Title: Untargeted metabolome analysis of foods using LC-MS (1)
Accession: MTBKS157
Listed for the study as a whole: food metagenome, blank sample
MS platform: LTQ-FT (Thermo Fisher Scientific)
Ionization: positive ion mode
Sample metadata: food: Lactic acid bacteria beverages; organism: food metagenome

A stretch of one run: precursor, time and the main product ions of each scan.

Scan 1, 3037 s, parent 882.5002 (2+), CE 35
<peaks>
1039.669;100
725.450;41
707.510;28
1138.616;8
945.342;7
817.053;7
1307.607;5
807.800;3
848.824;2
353.069;2
960.208;2
</peaks>

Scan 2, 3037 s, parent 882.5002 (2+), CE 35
<peaks>
1039.605;100
725.465;54
707.431;37
816.904;8
1138.492;7
1307.634;5
908.433;4
1040.625;4
626.572;4
708.427;3
608.494;3
1237.490;3
808.018;2
</peaks>

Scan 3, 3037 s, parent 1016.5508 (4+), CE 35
<peaks>
1992.782;100
1975.550;51
1973.061;36
1979.102;34
1996.214;22
1949.701;21
1844.304;20
1994.628;16
1835.229;16
979.392;15
1995.552;12
1974.499;9
1939.184;7
1952.672;6
</peaks>

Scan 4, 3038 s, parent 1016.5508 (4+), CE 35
<peaks>
1999.076;100
1996.953;48
1928.001;35
1990.637;27
1973.111;25
1965.013;23
1917.526;20
1988.735;19
1930.091;17
1995.059;17
1992.017;17
1980.496;15
1981.662;14
1968.989;13
</peaks>

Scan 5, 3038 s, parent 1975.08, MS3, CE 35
<peaks>
1972.767;100
1962.677;53
1968.675;34
1865.567;34
1969.902;25
1967.708;24
1970.591;23
1953.098;20
1958.763;19
1901.761;15
1877.279;12
1943.129;12
1947.824;11
1929.508;11
</peaks>

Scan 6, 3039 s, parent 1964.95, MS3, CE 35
<peaks>
1960.754;100
1958.705;84
1957.954;72
1905.746;62
1918.950;47
1916.336;45
1935.184;44
1788.179;31
1856.247;30
1939.870;29
1827.244;24
1874.861;22
1926.455;21
1935.892;18
</peaks>

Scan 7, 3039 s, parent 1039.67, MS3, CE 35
<peaks>
583.443;100
908.621;99
566.328;41
453.150;40
809.432;33
880.556;28
791.712;18
427.594;15
425.167;15
496.336;14
537.197;8
682.375;8
567.240;7
752.261;6
</peaks>

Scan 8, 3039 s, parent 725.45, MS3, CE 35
<peaks>
707.529;100
708.416;18
607.583;11
681.313;8
689.657;8
624.572;8
544.113;8
606.539;8
690.353;6
397.167;6
496.451;5
589.238;5
579.490;5
478.341;5
</peaks>

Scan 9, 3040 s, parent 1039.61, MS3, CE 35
<peaks>
583.461;100
908.517;77
453.000;14
1021.776;11
880.679;11
809.403;11
891.571;10
425.197;10
472.393;10
567.358;10
566.489;9
654.711;9
537.443;8
1022.591;8
</peaks>

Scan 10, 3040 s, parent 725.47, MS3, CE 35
<peaks>
707.507;100
496.347;16
579.401;7
624.432;6
397.298;6
708.528;5
606.506;5
508.151;5
690.441;4
379.411;4
681.408;3
597.595;3
395.021;3
689.301;2
</peaks>

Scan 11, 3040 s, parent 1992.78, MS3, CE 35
<peaks>
1953.786;100
1915.257;66
1912.877;33
1929.856;29
1870.303;28
1963.996;28
1977.620;25
1952.026;24
1968.083;24
1971.342;15
1985.754;14
1987.315;14
1958.564;14
1934.953;13
</peaks>

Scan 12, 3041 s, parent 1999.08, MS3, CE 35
<peaks>
1969.737;100
1951.456;87
1950.263;55
1972.454;45
1988.756;35
1856.344;35
1945.829;31
1940.350;24
1964.084;22
1957.347;19
1980.606;18
1906.148;15
1837.074;15
1970.589;14
</peaks>
